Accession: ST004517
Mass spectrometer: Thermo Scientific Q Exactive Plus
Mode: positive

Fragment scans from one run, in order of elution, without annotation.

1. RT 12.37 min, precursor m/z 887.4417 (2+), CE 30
* 133.086 -> 883
* 149.023 -> 866
* 177.112 -> 339
* 193.050 -> 999
* 206.057 -> 555
* 237.076 -> 377
* 302.079 -> 958
* 302.580 -> 348
* 621.160 -> 418
* 887.440 -> 384

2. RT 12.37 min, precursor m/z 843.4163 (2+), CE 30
* 133.086 -> 787
* 149.024 -> 812
* 177.112 -> 322
* 193.050 -> 999
* 206.058 -> 422
* 237.076 -> 393
* 302.079 -> 965
* 385.092 -> 272
* 577.135 -> 332
* 621.161 -> 405

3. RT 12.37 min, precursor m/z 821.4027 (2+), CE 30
* 133.086 -> 848
* 149.023 -> 774
* 177.112 -> 324
* 193.050 -> 999
* 206.058 -> 444
* 237.076 -> 420
* 302.079 -> 879
* 385.092 -> 282
* 577.135 -> 304
* 621.160 -> 444

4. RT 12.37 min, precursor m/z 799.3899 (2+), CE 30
* 133.086 -> 874
* 149.023 -> 789
* 177.112 -> 392
* 193.050 -> 999
* 206.058 -> 511
* 237.076 -> 442
* 302.079 -> 891
* 385.092 -> 306
* 577.134 -> 312
* 621.161 -> 508

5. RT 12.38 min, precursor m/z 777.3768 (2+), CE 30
* 110.036 -> 310
* 133.086 -> 752
* 149.023 -> 739
* 177.112 -> 276
* 193.050 -> 999
* 206.058 -> 538
* 237.076 -> 395
* 302.079 -> 890
* 385.092 -> 294
* 621.160 -> 389

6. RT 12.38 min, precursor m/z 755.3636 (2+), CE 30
* 110.036 -> 344
* 133.086 -> 737
* 149.024 -> 703
* 177.112 -> 299
* 193.050 -> 999
* 206.058 -> 522
* 237.076 -> 405
* 302.079 -> 822
* 385.092 -> 294
* 621.161 -> 405

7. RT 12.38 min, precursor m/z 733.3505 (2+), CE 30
* 110.036 -> 316
* 133.086 -> 628
* 149.024 -> 620
* 177.112 -> 266
* 193.050 -> 999
* 206.058 -> 504
* 237.076 -> 405
* 302.079 -> 729
* 385.092 -> 318
* 621.161 -> 351

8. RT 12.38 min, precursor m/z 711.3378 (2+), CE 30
* 110.036 -> 329
* 133.086 -> 532
* 149.023 -> 681
* 184.044 -> 201
* 193.050 -> 999
* 206.058 -> 505
* 237.076 -> 422
* 302.079 -> 558
* 385.092 -> 299
* 621.161 -> 286

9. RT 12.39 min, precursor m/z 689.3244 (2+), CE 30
* 110.036 -> 225
* 133.086 -> 410
* 149.023 -> 559
* 193.049 -> 999
* 206.057 -> 401
* 237.076 -> 336
* 302.078 -> 556
* 385.092 -> 228
* 605.038 -> 210
* 621.160 -> 213

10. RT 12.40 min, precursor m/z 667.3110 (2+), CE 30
* 110.036 -> 291
* 133.086 -> 566
* 149.023 -> 556
* 177.112 -> 195
* 193.049 -> 962
* 206.057 -> 532
* 237.076 -> 412
* 302.079 -> 999
* 302.580 -> 231
* 385.092 -> 315

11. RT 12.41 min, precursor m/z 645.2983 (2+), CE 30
* 89.060 -> 656
* 110.036 -> 268
* 133.086 -> 470
* 149.024 -> 562
* 193.050 -> 999
* 206.058 -> 614
* 237.076 -> 384
* 302.079 -> 979
* 302.581 -> 275
* 385.092 -> 313

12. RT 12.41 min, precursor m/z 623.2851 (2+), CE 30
* 89.060 -> 638
* 110.036 -> 271
* 133.086 -> 440
* 149.024 -> 514
* 193.050 -> 899
* 206.058 -> 552
* 237.076 -> 392
* 302.079 -> 999
* 302.581 -> 228
* 385.092 -> 288

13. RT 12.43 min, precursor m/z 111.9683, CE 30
* 51.895 -> 783
* 62.628 -> 841
* 66.247 -> 928
* 70.321 -> 999
* 70.666 -> 977
* 72.571 -> 865
* 100.995 -> 927

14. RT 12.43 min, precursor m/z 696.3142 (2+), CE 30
* 110.036 -> 453
* 133.086 -> 899
* 149.023 -> 454
* 177.112 -> 398
* 184.044 -> 281
* 193.050 -> 665
* 206.058 -> 573
* 237.076 -> 270
* 302.079 -> 999
* 302.580 -> 273

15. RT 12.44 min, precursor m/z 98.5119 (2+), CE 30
* 56.943 -> 545
* 57.935 -> 691
* 72.938 -> 999
* 81.070 -> 271
* 87.004 -> 684
* 90.948 -> 265
* 98.512 -> 236
* 113.964 -> 610
* 116.972 -> 162
* 131.974 -> 471

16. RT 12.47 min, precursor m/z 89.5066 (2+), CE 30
* 55.935 -> 47
* 72.938 -> 250
* 77.999 -> 59
* 87.004 -> 770
* 96.009 -> 113
* 98.512 -> 207
* 108.958 -> 117
* 113.964 -> 999
* 131.974 -> 520
* 154.990 -> 144

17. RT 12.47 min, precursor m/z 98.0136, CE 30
* 55.935 -> 119
* 56.943 -> 528
* 57.935 -> 373
* 72.938 -> 999
* 77.999 -> 120
* 81.070 -> 113
* 87.004 -> 839
* 90.948 -> 353
* 96.009 -> 178

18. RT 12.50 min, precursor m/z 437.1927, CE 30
* 303.120 -> 10
* 437.193 -> 999

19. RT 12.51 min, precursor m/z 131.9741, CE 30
* 72.938 -> 143
* 88.004 -> 750
* 89.002 -> 186
* 97.010 -> 999
* 98.007 -> 363
* 107.965 -> 126
* 115.965 -> 153

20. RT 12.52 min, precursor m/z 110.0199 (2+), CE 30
* 57.034 -> 275
* 68.684 -> 999
* 70.067 -> 295
* 97.422 -> 577
* 97.428 -> 347
* 97.666 -> 285
* 99.145 -> 289

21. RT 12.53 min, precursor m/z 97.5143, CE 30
* 55.935 -> 505
* 56.943 -> 539
* 57.935 -> 56
* 70.066 -> 50
* 70.942 -> 39
* 72.938 -> 999
* 86.007 -> 90
* 87.004 -> 435
* 90.948 -> 417
* 96.009 -> 92

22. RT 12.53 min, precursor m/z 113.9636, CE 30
* 51.729 -> 799
* 59.002 -> 999

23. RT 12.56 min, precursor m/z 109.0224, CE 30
* 54.924 -> 366
* 68.408 -> 999
* 95.021 -> 390
* 97.424 -> 841

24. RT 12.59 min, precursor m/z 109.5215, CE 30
* 50.109 -> 197
* 55.311 -> 173
* 55.407 -> 179
* 68.183 -> 999
* 97.422 -> 368

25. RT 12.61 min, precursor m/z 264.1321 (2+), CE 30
* 95.085 -> 236
* 113.964 -> 751
* 131.974 -> 442
* 214.100 -> 999
* 223.106 -> 819
* 225.608 -> 827
* 234.614 -> 616
* 246.121 -> 320
* 269.190 -> 240
* 337.252 -> 305

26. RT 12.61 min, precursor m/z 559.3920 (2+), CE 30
* 87.044 -> 377
* 89.060 -> 929
* 101.060 -> 489
* 110.036 -> 302
* 117.091 -> 999
* 133.086 -> 601
* 175.133 -> 348
* 193.051 -> 210
* 810.538 -> 188
* 868.579 -> 185

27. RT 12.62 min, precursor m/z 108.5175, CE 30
* 50.326 -> 296
* 64.054 -> 388
* 68.715 -> 312
* 68.851 -> 999
* 69.805 -> 341
* 75.479 -> 300
* 86.332 -> 300
* 97.421 -> 498
* 97.427 -> 422

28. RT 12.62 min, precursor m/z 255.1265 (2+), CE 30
* 95.086 -> 396
* 113.964 -> 628
* 131.974 -> 350
* 214.100 -> 823
* 214.602 -> 230
* 223.106 -> 999
* 223.608 -> 258
* 225.608 -> 396
* 234.614 -> 605
* 235.115 -> 211

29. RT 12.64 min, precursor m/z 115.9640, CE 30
* 59.787 -> 238
* 61.836 -> 215
* 68.479 -> 999
* 68.482 -> 340
* 71.141 -> 321
* 81.564 -> 281
* 82.145 -> 288
* 97.426 -> 540
* 111.310 -> 330

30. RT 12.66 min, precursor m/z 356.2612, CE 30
* 67.055 -> 276
* 81.070 -> 469
* 87.027 -> 187
* 93.070 -> 215
* 95.085 -> 468
* 107.086 -> 205
* 109.101 -> 241
* 135.117 -> 187
* 339.235 -> 557
* 356.266 -> 999

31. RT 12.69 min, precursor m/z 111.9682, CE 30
* 57.285 -> 451
* 59.009 -> 391
* 63.828 -> 508
* 68.665 -> 854
* 68.669 -> 999
* 68.775 -> 436
* 97.423 -> 864

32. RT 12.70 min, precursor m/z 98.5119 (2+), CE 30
* 56.943 -> 659
* 57.935 -> 929
* 67.955 -> 671
* 72.938 -> 999
* 81.070 -> 365
* 87.004 -> 519
* 90.948 -> 209
* 113.964 -> 794
* 116.972 -> 193
* 131.974 -> 365

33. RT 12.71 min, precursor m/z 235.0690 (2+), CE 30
* 91.054 -> 63
* 107.086 -> 878
* 119.086 -> 64
* 135.080 -> 999
* 136.084 -> 92
* 144.958 -> 114
* 207.011 -> 201
* 209.026 -> 82
* 225.021 -> 254
* 249.021 -> 128

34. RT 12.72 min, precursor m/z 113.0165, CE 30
* 73.223 -> 172
* 93.421 -> 169
* 97.426 -> 999
* 100.265 -> 175
* 101.193 -> 159

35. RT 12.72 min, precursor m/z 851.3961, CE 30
* 89.060 -> 13
* 437.193 -> 999
* 438.197 -> 145

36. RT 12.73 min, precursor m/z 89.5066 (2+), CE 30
* 72.938 -> 267
* 77.999 -> 61
* 87.004 -> 798
* 96.009 -> 120
* 98.512 -> 221
* 108.958 -> 118
* 113.964 -> 999
* 115.964 -> 58
* 131.974 -> 558
* 154.990 -> 161

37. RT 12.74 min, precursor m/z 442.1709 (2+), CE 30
* 107.086 -> 199
* 119.086 -> 999
* 135.080 -> 775
* 225.021 -> 130
* 241.062 -> 505
* 281.138 -> 94
* 308.098 -> 214
* 335.058 -> 98
* 353.068 -> 98
* 469.130 -> 123

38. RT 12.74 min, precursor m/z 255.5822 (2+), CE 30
* 107.086 -> 586
* 119.086 -> 59
* 135.080 -> 999
* 136.084 -> 82
* 144.958 -> 71
* 200.984 -> 47
* 207.011 -> 121
* 209.027 -> 45
* 225.021 -> 169
* 249.021 -> 120

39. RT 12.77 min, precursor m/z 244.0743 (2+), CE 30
* 53.113 -> 282
* 70.050 -> 316
* 70.054 -> 300
* 74.060 -> 588
* 83.277 -> 325
* 84.081 -> 999
* 112.463 -> 335
* 140.904 -> 332
* 224.897 -> 406
* 303.202 -> 290

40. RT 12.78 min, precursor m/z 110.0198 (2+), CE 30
* 52.626 -> 169
* 61.497 -> 168
* 65.523 -> 176
* 67.999 -> 999
* 77.059 -> 188
* 97.424 -> 708
* 128.411 -> 184
* 140.487 -> 217

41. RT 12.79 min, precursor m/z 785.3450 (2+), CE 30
* 110.036 -> 284
* 133.086 -> 690
* 149.023 -> 604
* 193.050 -> 999
* 206.058 -> 441
* 237.076 -> 345
* 302.079 -> 373
* 385.092 -> 306
* 398.100 -> 870
* 398.602 -> 334

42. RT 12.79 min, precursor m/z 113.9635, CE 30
* 52.185 -> 911
* 53.136 -> 906
* 57.282 -> 916
* 95.021 -> 979
* 95.337 -> 999

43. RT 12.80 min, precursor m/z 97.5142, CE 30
* 55.055 -> 74
* 55.935 -> 519
* 56.943 -> 569
* 57.935 -> 75
* 72.938 -> 999
* 77.999 -> 53
* 86.007 -> 55
* 87.004 -> 347
* 90.948 -> 338
* 96.009 -> 78

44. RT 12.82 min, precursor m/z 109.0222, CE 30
* 51.269 -> 290
* 64.487 -> 250
* 68.577 -> 999
* 91.840 -> 259
* 97.422 -> 478
* 97.427 -> 391

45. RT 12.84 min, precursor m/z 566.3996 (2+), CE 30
* 87.044 -> 239
* 89.060 -> 450
* 101.060 -> 152
* 117.091 -> 999
* 133.086 -> 318
* 175.133 -> 363
* 766.517 -> 156
* 824.559 -> 211
* 882.601 -> 166
* 940.641 -> 109

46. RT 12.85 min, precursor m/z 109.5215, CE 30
* 61.865 -> 460
* 65.998 -> 469
* 67.466 -> 502
* 69.120 -> 999
* 69.123 -> 690
* 73.868 -> 603
* 89.913 -> 482
* 93.801 -> 480
* 97.423 -> 696
* 105.942 -> 472

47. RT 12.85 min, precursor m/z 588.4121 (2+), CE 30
* 87.044 -> 383
* 89.060 -> 644
* 101.060 -> 498
* 110.036 -> 214
* 117.091 -> 999
* 133.086 -> 508
* 175.133 -> 427
* 193.050 -> 265
* 398.601 -> 249
* 868.583 -> 238

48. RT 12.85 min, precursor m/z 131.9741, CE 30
* 51.052 -> 111
* 68.892 -> 130
* 86.096 -> 130
* 88.004 -> 999
* 89.002 -> 296
* 97.009 -> 910
* 98.007 -> 351
* 106.015 -> 170
* 111.020 -> 149

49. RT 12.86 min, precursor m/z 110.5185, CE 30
* 55.378 -> 234
* 59.558 -> 233
* 68.012 -> 924
* 68.016 -> 999
* 97.423 -> 756

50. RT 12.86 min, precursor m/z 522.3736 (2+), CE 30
* 87.044 -> 190
* 89.060 -> 295
* 101.060 -> 153
* 117.091 -> 999
* 133.086 -> 265
* 175.133 -> 365
* 678.466 -> 145
* 736.507 -> 216
* 794.549 -> 239
* 852.586 -> 126

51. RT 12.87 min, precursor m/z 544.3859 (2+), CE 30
* 87.044 -> 261
* 89.060 -> 407
* 101.060 -> 999
* 102.063 -> 236
* 115.075 -> 129
* 117.091 -> 913
* 133.086 -> 271
* 175.133 -> 295
* 780.534 -> 143
* 838.574 -> 171

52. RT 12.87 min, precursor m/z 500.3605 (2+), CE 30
* 87.044 -> 159
* 89.060 -> 278
* 115.075 -> 118
* 117.091 -> 999
* 133.086 -> 200
* 175.133 -> 342
* 634.437 -> 117
* 692.476 -> 166
* 750.521 -> 204
* 808.561 -> 130

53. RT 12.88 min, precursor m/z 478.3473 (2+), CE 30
* 87.044 -> 173
* 89.060 -> 248
* 117.091 -> 999
* 133.086 -> 122
* 165.091 -> 109
* 175.133 -> 335
* 233.175 -> 111
* 648.453 -> 141
* 706.493 -> 228
* 764.536 -> 116

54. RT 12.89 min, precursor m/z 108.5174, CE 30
* 57.484 -> 277
* 64.602 -> 265
* 68.250 -> 278
* 68.631 -> 999
* 81.012 -> 258
* 86.292 -> 272
* 97.424 -> 675

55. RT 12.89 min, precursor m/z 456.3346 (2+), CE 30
* 89.060 -> 187
* 101.060 -> 686
* 102.063 -> 163
* 117.091 -> 999
* 133.086 -> 146
* 175.133 -> 329
* 233.175 -> 107
* 604.428 -> 111
* 662.467 -> 204
* 720.509 -> 131

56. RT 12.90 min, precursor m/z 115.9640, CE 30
* 68.427 -> 999
* 73.062 -> 194
* 80.046 -> 223
* 97.424 -> 696
* 97.620 -> 222

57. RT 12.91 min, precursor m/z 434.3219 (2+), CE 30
* 85.028 -> 233
* 87.044 -> 125
* 89.060 -> 217
* 117.091 -> 999
* 119.086 -> 239
* 120.089 -> 150
* 175.133 -> 391
* 233.175 -> 161
* 416.323 -> 121
* 434.326 -> 239

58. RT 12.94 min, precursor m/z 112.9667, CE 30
* 54.397 -> 579
* 70.166 -> 999
* 71.998 -> 716
* 78.794 -> 638
* 88.055 -> 789
* 97.423 -> 871

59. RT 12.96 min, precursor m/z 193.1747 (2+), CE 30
* 57.071 -> 308
* 71.086 -> 118
* 84.081 -> 999
* 85.084 -> 48
* 85.102 -> 42
* 86.097 -> 112
* 149.023 -> 52
* 170.172 -> 921
* 170.674 -> 240
* 190.685 -> 69

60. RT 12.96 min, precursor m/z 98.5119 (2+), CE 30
* 56.943 -> 747
* 57.935 -> 946
* 72.938 -> 999
* 79.055 -> 149
* 81.070 -> 280
* 87.004 -> 503
* 90.948 -> 319
* 113.964 -> 475
* 116.972 -> 277
* 131.974 -> 305
